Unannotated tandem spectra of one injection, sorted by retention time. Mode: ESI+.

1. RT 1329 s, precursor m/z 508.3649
103.0693 3
105.0690 3
107.0826 4
109.0946 3
119.0810 3
311.2027 3
325.2474 3
335.2375 22
336.2451 5
353.2467 100
354.2471 22
355.2495 3
371.2574 86
372.2589 21
373.2719 2
437.3004 3
455.3134 24
456.3220 9
457.3260 4
473.3261 28
474.3300 6

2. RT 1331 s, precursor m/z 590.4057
105.0749 34
133.0782 45
270.0871 35
308.7533 35
328.2339 30
339.1068 52
342.1143 41
353.2307 40
371.2387 100
381.2974 32
415.2576 56
427.3393 30
454.1529 38
456.2741 35
459.2609 34
460.3096 62
503.3029 32
520.3489 62
569.3282 34
570.3238 35
587.3462 61
588.3378 47

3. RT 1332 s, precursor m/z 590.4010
105.0738 41
121.1239 41
133.0862 100
254.1131 44
260.0907 43
274.1672 51
283.1596 48
300.2199 42
309.2086 41
314.1293 56
333.2026 63
335.2394 42
339.2765 58
353.0879 44
432.2870 81
455.2914 41
456.3004 60
509.3133 48
547.3246 51
575.3559 59
588.3649 83
588.5181 46

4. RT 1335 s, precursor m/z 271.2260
91.0471 100
97.0578 51
98.0941 43
105.0647 99
109.0934 43
110.0679 55
123.1110 35
125.0707 33
130.0561 46
136.9872 10
147.1150 49
152.0229 21

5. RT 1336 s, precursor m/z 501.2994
106.0515 8
120.0627 55
336.2898 12
355.1612 7
358.1713 8
364.2636 33
365.2468 17
380.2903 18
382.2893 100
383.3012 39
395.2934 10
398.2835 9
399.3002 14
400.2962 12
415.2577 11
418.2404 9
422.2498 9
436.7512 8
440.3279 8
456.2314 8
498.3839 9
501.3024 65

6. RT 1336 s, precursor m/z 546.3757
97.0814 29
272.2256 30
273.1967 44
277.2141 32
327.1951 100
335.2030 33
353.2269 47
355.2534 37
371.2359 34
372.2598 35
376.1717 30
396.2934 37
396.7694 30
415.2512 45
458.2807 37
477.2909 35
494.3141 45
513.3386 37
525.3062 33
532.3441 44
543.4201 30
544.3110 79

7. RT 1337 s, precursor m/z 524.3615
111.0792 22
120.0660 24
275.2382 22
288.0749 20
305.1228 27
319.2360 29
324.2308 20
341.2101 47
352.2855 60
353.2898 31
354.2798 25
355.2595 62
370.3013 26
371.2099 70
372.2561 49
373.2797 22
427.3412 21
447.3054 24
460.2660 20
493.2840 24
500.8346 24
522.3503 100

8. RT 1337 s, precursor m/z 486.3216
105.0588 54
107.0474 24
109.1046 38
111.0443 33
115.0864 24
117.0612 27
275.1082 23
297.2239 100
298.0751 35
299.2381 41
315.2276 97
316.2533 23
348.1044 39
348.1897 23
356.2283 23
356.3448 27
374.2762 23
382.2744 52
384.2929 24
413.3021 44
484.2918 34
484.4530 30

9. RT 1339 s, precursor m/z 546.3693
119.0927 60
133.0982 49
261.1262 40
283.1724 67
284.2050 37
311.2432 35
327.2168 76
337.2559 41
344.2167 37
354.2412 44
355.2554 94
372.3291 35
411.3028 53
413.2599 45
415.2583 39
416.2455 55
418.2145 37
459.2792 100
460.2963 65
503.3005 63
543.3175 60
544.3135 99

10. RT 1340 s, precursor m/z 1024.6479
328.1777 57
340.2065 32
341.2742 36
411.2496 22
441.2748 48
454.2947 30
455.2930 24
460.2731 35
465.1752 23
470.2079 23
525.3180 23
533.2892 26
534.3269 22
538.3709 27
548.3575 26
559.3539 21
582.4310 28
755.9298 22
893.3004 23
1006.6516 83
1007.6619 98
1024.6409 100

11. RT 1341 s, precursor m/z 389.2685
91.0480 98
97.0938 62
101.0184 83
105.0608 63
117.0675 60
119.0851 68
133.0988 98
253.0958 60
261.2076 57
267.0173 54
269.0553 49
270.1169 60
271.1314 54
281.2268 72
291.0286 60
317.2403 51
335.2655 57
339.8761 49
353.2376 57
355.2599 94
378.1425 57
387.1774 100

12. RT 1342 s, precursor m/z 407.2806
91.0481 100
95.0843 45
98.1017 44
107.0790 70
116.0630 44
117.1071 52
121.1109 56
127.0722 56
131.0874 40
143.0998 49
257.2188 46
275.1376 44
287.0303 44
292.0866 41
299.3122 52
351.2314 40
353.2637 43
359.2597 44
374.2354 45
377.1490 47
389.2556 42
405.0867 47

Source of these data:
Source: Bacteria (unidentified marine isolate)
Mass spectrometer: micrOTOF-Q II
Medium: A1 liquid medium
Material: bacterial culture extract
Insecticidal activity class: C
Method: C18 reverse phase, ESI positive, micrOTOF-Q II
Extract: ethyl acetate
Dataset: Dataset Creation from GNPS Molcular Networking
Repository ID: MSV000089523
